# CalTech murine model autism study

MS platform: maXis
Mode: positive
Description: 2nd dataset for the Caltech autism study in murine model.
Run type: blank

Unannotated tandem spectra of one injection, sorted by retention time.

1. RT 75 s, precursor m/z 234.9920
mz: 98.9755 132.9624 148.9754 149.9638 150.9695 160.9933 171.9159 174.9692 191.9702 192.9793 195.0155 206.0247 209.9832 210.9858
I(rel): 1027 2661 1216 1293 4678 1445 1749 3081 1331 10000 2319 1216 1597 3459

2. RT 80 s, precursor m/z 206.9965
mz: 116.9636 142.9528 144.9557 150.9666 162.9710 176.9854 178.9695 179.0137 179.0601 180.0174 183.0147 184.9718 189.1745 206.9951
I(rel): 683 1832 807 1490 652 1770 1490 839 652 1056 807 807 1522 10000

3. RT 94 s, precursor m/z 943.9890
mz: 263.9347 282.8258 342.0685 428.9582 569.7443 587.5602 588.2689 613.8219 647.3045 648.2612 781.8002 788.8685 940.9783 943.9980
I(rel): 1028 815 815 567 1099 603 886 745 851 1099 603 886 709 10000

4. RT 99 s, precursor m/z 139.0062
mz: 90.9463 98.9754 116.9868 120.9989 125.9645 134.9951 139.0079
I(rel): 1207 3491 2241 2328 517 905 10000

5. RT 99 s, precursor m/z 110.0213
mz: 77.9972 87.0042 96.0106 99.0182 99.9442 110.0217
I(rel): 3545 10000 8608 3101 1582 1519

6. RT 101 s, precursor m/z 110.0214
mz: 86.0062 86.9843 87.0054 90.9497 96.0137 99.9479
I(rel): 3376 1324 10000 940 3975 1068

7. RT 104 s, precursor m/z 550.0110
mz: 133.9682 298.1532 324.0404 342.8773 506.4185 526.5197 526.9935 527.4960 531.5084 538.5004 545.9710 547.7585 547.8798 548.2576
I(rel): 1302 1152 1333 1302 1061 1727 10000 1394 1484 2485 1091 1333 1061 1243

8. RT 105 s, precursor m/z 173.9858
mz: 111.9860 116.9740 131.9287 132.0053 145.0025 149.9423 150.9684 151.9409 152.9431 154.0432 155.9760 167.9733 168.9827 173.9884
I(rel): 2316 1125 1736 964 964 3376 6782 2798 1125 1158 6333 1093 1093 10000

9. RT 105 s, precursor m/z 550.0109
mz: 131.9769 133.9719 187.1203 223.1007 240.1300 254.9365 264.9463 388.2229 447.1421 513.6882 526.9945 528.4980 546.6858 548.2806
I(rel): 795 1687 940 916 867 795 916 819 940 1085 10000 1180 1012 940

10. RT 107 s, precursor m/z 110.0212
mz: 78.0011 86.0075 87.0043 95.0096 96.0100 98.0127 99.0134 108.0208
I(rel): 1321 1644 10000 889 3503 997 3235 1051

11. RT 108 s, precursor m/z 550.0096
mz: 129.1062 133.9747 230.1575 247.9332 334.1786 358.9553 376.9776 454.2307 526.9963 527.5037 528.0016 528.0282 537.0217 538.4945
I(rel): 3518 1823 1440 1991 1780 1780 1483 1526 10000 3347 1991 2076 1694 1780

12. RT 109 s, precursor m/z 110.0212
mz: 78.0006 86.0069 87.0042 96.0098 97.0059 98.0155 99.0156 100.9476
I(rel): 1641 2169 9365 10000 1746 1164 4602 1428

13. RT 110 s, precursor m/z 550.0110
mz: 115.0837 115.9600 133.9705 185.9630 330.9739 450.7202 481.8557 503.4512 525.2786 526.5081 526.9933 527.5103 538.4985 540.5126
I(rel): 1091 2035 2389 1239 1180 1151 1121 1210 1121 1947 10000 1564 1564 1387

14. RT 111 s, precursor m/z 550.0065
mz: 74.9344 115.9607 133.9678 167.9433 263.8351 359.2329 371.4493 501.8890 525.9911 526.5062 526.9951 527.4918 534.9498 538.5126
I(rel): 1193 1837 1694 787 955 859 859 1169 1050 2505 10000 2029 978 1622

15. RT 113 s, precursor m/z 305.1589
mz: 110.0767 129.0698 133.0971 136.0856 186.0435 200.2154 221.9756 223.0897 233.0190 263.9043 271.1611 281.9888 282.0971 297.9072
I(rel): 7838 7029 8108 8917 7300 7300 8383 7029 10000 7300 8917 7567 8108 8917

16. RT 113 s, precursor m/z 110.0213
mz: 86.9612 87.0044 88.0085 96.0101 98.0164 99.0153 99.9440 107.0138
I(rel): 1401 10000 1111 6328 2947 3721 531 1981

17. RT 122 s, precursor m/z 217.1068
mz: 98.9747 132.9577 150.9565 151.9554 155.9743 173.9865 174.9616 175.1025 175.9391 176.9858 191.9943 196.0541 204.0589 217.1058
I(rel): 668 945 1037 898 2534 2720 1290 829 760 714 2051 760 714 10000

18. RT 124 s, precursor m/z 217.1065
mz: 88.9923 141.0621 155.0888 155.9606 155.9774 156.9762 162.0765 173.9853 174.9889 191.9987 192.9797 193.9923 213.1552 217.1042
I(rel): 975 1498 1324 1080 801 941 801 3276 1567 767 1986 1046 975 10000

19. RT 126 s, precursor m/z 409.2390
mz: 86.0956 93.0724 120.0812 130.1043 166.0590 217.1364 218.1326 233.1677 245.1284 260.2027 289.0048 305.1515 343.1963 409.2375
I(rel): 851 436 831 685 446 1028 488 810 717 737 446 519 457 10000

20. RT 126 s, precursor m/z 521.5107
mz: 89.0636 133.0856 141.0641 219.1238 245.0116 265.1689 320.9131 430.8997 498.4844 503.2969 504.3118 507.5150 513.7590 519.2797
I(rel): 3355 3292 1963 2151 1899 1963 2469 1963 5505 10000 5316 1963 2151 1963

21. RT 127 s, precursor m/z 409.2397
mz: 86.0863 97.0265 102.0573 110.0712 112.0768 120.0789 209.0957 220.0399 221.0015 237.0981 301.0346 350.9004 365.8638 409.2381
I(rel): 961 904 1074 2910 763 1554 1102 819 763 763 932 876 961 10000

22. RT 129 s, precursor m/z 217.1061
mz: 116.9844 132.9646 143.9702 150.9699 151.9404 152.9660 155.9776 169.9433 173.9877 174.9525 174.9699 174.9948 176.0235 217.1049
I(rel): 889 1047 730 889 984 857 1301 635 1968 635 1746 571 920 10000

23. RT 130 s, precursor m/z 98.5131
mz: 75.0109 87.0062 90.9473 95.0141 96.0101
I(rel): 833 9741 1094 1406 10000

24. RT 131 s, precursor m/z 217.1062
mz: 106.0294 134.9937 149.0175 150.9668 151.9434 158.9951 167.0294 173.9658 173.9900 191.0412 192.9800 209.9771 215.0021 217.1063
I(rel): 811 841 1231 751 901 721 721 811 1621 781 961 931 961 10000

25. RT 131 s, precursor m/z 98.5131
mz: 86.0047 87.0048 96.0106
I(rel): 7471 9277 10000

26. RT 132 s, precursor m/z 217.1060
mz: 92.0580 131.0796 131.9739 133.9206 148.9718 149.0119 151.9372 155.0140 157.0236 169.9500 173.9926 174.9588 200.0348 217.1064
I(rel): 1074 872 638 705 638 872 906 772 1241 939 1276 1107 973 10000

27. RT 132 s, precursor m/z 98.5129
mz: 78.0002 80.9723 86.0099 87.0051 96.0086
I(rel): 1445 742 2695 10000 9570

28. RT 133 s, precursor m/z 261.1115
mz: 98.9741 131.0849 132.0907 157.0121 161.0527 164.9126 186.9868 201.0618 214.0096 218.2129 219.0213 219.0985 220.9375 261.1107
I(rel): 449 431 449 664 413 485 1024 467 521 449 736 1508 413 10000

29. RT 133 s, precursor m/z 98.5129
mz: 87.0049 95.0102 96.0105
I(rel): 10000 1849 5444

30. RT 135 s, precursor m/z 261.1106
mz: 84.9606 116.9883 129.1095 142.9657 150.9794 158.9988 174.0183 176.0237 177.0019 195.0162 219.0983 236.0842 253.0486 261.1108
I(rel): 688 1508 979 662 688 529 662 582 1111 2910 662 635 741 10000

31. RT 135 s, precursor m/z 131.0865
mz: 77.0400 83.0068 86.0975 90.9488 91.0505 112.9929 113.9660 116.0595 119.0133 122.0173 129.0675 131.0870
I(rel): 536 825 2537 392 866 1237 392 557 681 577 577 10000

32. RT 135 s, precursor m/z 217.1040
mz: 98.9765 117.0670 132.9620 143.0860 144.0011 155.9689 158.0092 167.0218 173.9895 174.9727 175.0015 177.0116 192.9803 217.1033
I(rel): 894 1145 782 894 754 1396 726 838 1648 754 1033 726 2598 10000

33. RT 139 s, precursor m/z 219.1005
mz: 99.9881 117.0617 131.0007 131.0884 135.9606 159.0794 161.0926 170.0511 173.0654 178.9722 186.9927 201.1445 212.9776 219.1018
I(rel): 1224 1014 979 874 804 1504 769 804 979 1154 1154 839 909 10000

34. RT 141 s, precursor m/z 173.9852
mz: 86.9756 110.1069 125.9629 129.0688 131.9304 131.9712 133.9284 141.0824 145.9885 149.9407 151.9443 155.9770 164.1046 173.9889
I(rel): 2343 2031 1640 2969 3985 1562 5938 2422 1875 10000 3203 5704 1797 3360

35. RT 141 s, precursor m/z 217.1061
mz: 116.0010 133.9288 143.0857 149.0090 150.9692 151.9345 155.9626 155.9816 174.9796 189.0001 192.9834 195.0287 198.1531 217.1063
I(rel): 725 699 699 751 855 907 699 1581 699 674 1036 907 803 10000

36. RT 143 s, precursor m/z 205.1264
mz: 102.9438 131.9742 136.0989 145.0556 163.1179 169.0213 173.0648 174.0069 174.0744 181.0830 183.9902 191.0606 195.0934 205.1240
I(rel): 986 810 880 1021 1796 986 1478 1162 1267 880 1021 916 916 10000

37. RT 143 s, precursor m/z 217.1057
mz: 116.9636 132.9605 133.0221 133.9330 134.9588 143.0769 154.9352 155.9794 174.9445 175.1391 184.9612 208.0570 212.9910 217.1040
I(rel): 451 476 576 802 727 576 677 1228 476 702 576 902 501 10000

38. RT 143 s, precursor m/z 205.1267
mz: 87.0472 127.0923 140.0294 149.1299 154.9761 155.9758 158.0178 159.0526 172.0522 175.9924 177.0055 177.9850 179.9965 205.1277
I(rel): 1000 750 928 607 643 857 679 1000 893 822 1000 1143 1214 10000

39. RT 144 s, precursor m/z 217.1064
mz: 107.0183 118.0727 131.0046 131.0194 133.9243 151.9384 156.0860 169.9868 173.9878 174.9753 177.0081 186.0448 211.9876 217.1051
I(rel): 631 797 631 1229 864 1196 1262 764 831 665 1030 864 764 10000

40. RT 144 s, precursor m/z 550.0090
mz: 115.9600 149.0143 177.9928 212.9149 260.9503 387.0070 449.1122 481.0028 509.0044 526.4859 526.9955 527.4869 527.9980 528.9827
I(rel): 2351 1493 1231 1119 1642 1194 1231 1119 1119 1978 10000 2015 2015 1157

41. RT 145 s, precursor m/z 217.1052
mz: 81.0681 113.9633 129.0739 133.9011 154.9830 156.9739 157.0678 157.1055 173.9850 174.9396 174.9819 192.9605 196.0779 217.1038
I(rel): 1130 1027 925 1233 959 1404 925 1233 1165 1199 925 1027 1199 10000

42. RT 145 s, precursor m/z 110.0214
mz: 87.0050 95.0146 96.0085 98.0132 98.9997 99.0173
I(rel): 10000 1588 6782 1373 944 4248

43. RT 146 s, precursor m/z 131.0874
mz: 86.0969 91.0567 101.0204 111.0222 113.9626 115.0561 122.0199 131.0870
I(rel): 1747 337 379 547 1600 569 674 10000

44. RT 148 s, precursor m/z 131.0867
mz: 90.9015 91.0544 98.9789 113.9618 116.0643 119.0337 120.0258 122.0241 131.0858
I(rel): 348 1605 812 484 484 638 522 619 10000

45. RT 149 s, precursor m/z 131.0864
mz: 86.0958 108.0365 111.9664 113.9615 116.9285 119.0343 119.0554 131.0859
I(rel): 1096 959 1096 603 493 959 876 10000

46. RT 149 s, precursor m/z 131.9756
mz: 86.0954 109.0214 113.9634 120.9682 122.0199 131.9750
I(rel): 7734 3918 10000 4227 2062 3299

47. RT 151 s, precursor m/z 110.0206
mz: 83.0601 87.0042 88.0065 95.9465 96.0109 97.0109 98.0150 99.0116 100.9449 108.0192
I(rel): 1981 5894 1594 1594 10000 1691 1594 1498 966 1353

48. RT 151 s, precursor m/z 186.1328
mz: 81.0691 94.0372 98.9783 99.0459 127.0936 145.1036 146.0184 162.9943 163.1163 176.0229 179.9748 181.0231 181.1250 186.1290
I(rel): 1694 1526 1694 1582 2429 3616 1638 2090 10000 1638 1469 2034 6382 6328

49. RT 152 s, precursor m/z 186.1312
mz: 89.0459 96.0165 98.9779 117.9786 118.0231 127.0903 143.9946 156.0659 160.0890 162.9955 163.1177 166.9797 180.9991 186.1314
I(rel): 1104 1234 1201 1428 1071 1559 1655 1071 909 974 10000 909 1104 2629

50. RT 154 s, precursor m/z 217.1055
mz: 105.0691 132.9598 135.0462 135.9248 149.0164 151.9404 155.9775 157.0122 167.1450 174.9432 181.1251 192.9994 195.0190 217.1060
I(rel): 1287 1056 924 594 825 726 1749 1122 759 924 1122 792 792 10000

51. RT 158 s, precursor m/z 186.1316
mz: 84.9595 99.0609 117.0000 119.0926 128.0938 130.0790 131.0868 143.9348 145.1049 157.0991 163.1145 164.0591 181.1318 186.1309
I(rel): 1511 1333 1155 1600 1289 2134 1422 1333 3689 1155 10000 1644 4355 3423

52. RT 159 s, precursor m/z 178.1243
mz: 100.9918 113.9616 115.9792 119.0511 129.0664 134.0129 136.0541 136.9297 153.9306 159.9444 161.1025 175.9901 178.1236
I(rel): 1164 836 836 2764 982 1200 1746 691 545 982 982 1091 10000

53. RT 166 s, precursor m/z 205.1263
mz: 75.0267 81.0702 83.0834 127.0970 132.9608 143.0641 152.9949 161.1278 177.9822 181.1267 186.9432 187.1194 193.9908 205.1274
I(rel): 677 652 702 977 652 627 1028 752 677 752 777 2808 702 10000

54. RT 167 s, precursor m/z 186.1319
mz: 75.0260 82.0800 86.0981 89.0418 130.9989 141.9902 145.1155 146.0540 161.9709 163.1161 164.9883 166.0363 181.1235 186.1302
I(rel): 1503 1111 883 850 948 1372 1340 883 883 10000 883 1078 3005 3987

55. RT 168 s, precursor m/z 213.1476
mz: 81.0604 90.9407 91.0581 117.0665 131.9295 140.9974 169.0644 172.9548 177.0996 191.9928 195.1274 207.9938 209.0547 213.1451
I(rel): 507 560 1120 587 933 560 560 533 933 560 1840 693 533 10000

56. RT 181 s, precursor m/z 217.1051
mz: 117.0618 133.9297 135.9269 151.9384 154.9421 157.0097 163.1414 164.9921 169.9476 169.9941 173.9802 174.9885 199.0330 217.1046
I(rel): 728 1868 791 1044 1076 823 854 918 601 823 886 696 1456 10000

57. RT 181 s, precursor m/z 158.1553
mz: 76.9277 98.9788 114.0249 116.9739 116.9875 117.9544 126.9671 129.0699 130.9423 131.0853 134.9701 135.9481 139.0024 158.1553
I(rel): 685 536 625 744 1279 685 536 1459 833 625 565 1131 923 10000

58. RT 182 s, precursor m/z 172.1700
mz: 120.9802 129.1018 140.9509 147.9835 148.0243 149.9393 153.9790 154.9686 155.9850 168.9908 172.1710
I(rel): 667 638 406 580 696 1188 754 1218 638 840 10000

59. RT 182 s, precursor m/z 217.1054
mz: 81.0723 129.0618 131.9930 135.9255 139.0756 148.0742 169.1033 176.9782 183.0876 191.9966 193.9338 193.9966 207.9514 217.1050
I(rel): 1171 721 721 871 1051 1021 901 660 751 1141 751 751 841 10000

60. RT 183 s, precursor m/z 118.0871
mz: 117.0707 117.9540 118.0860
I(rel): 2947 877 10000
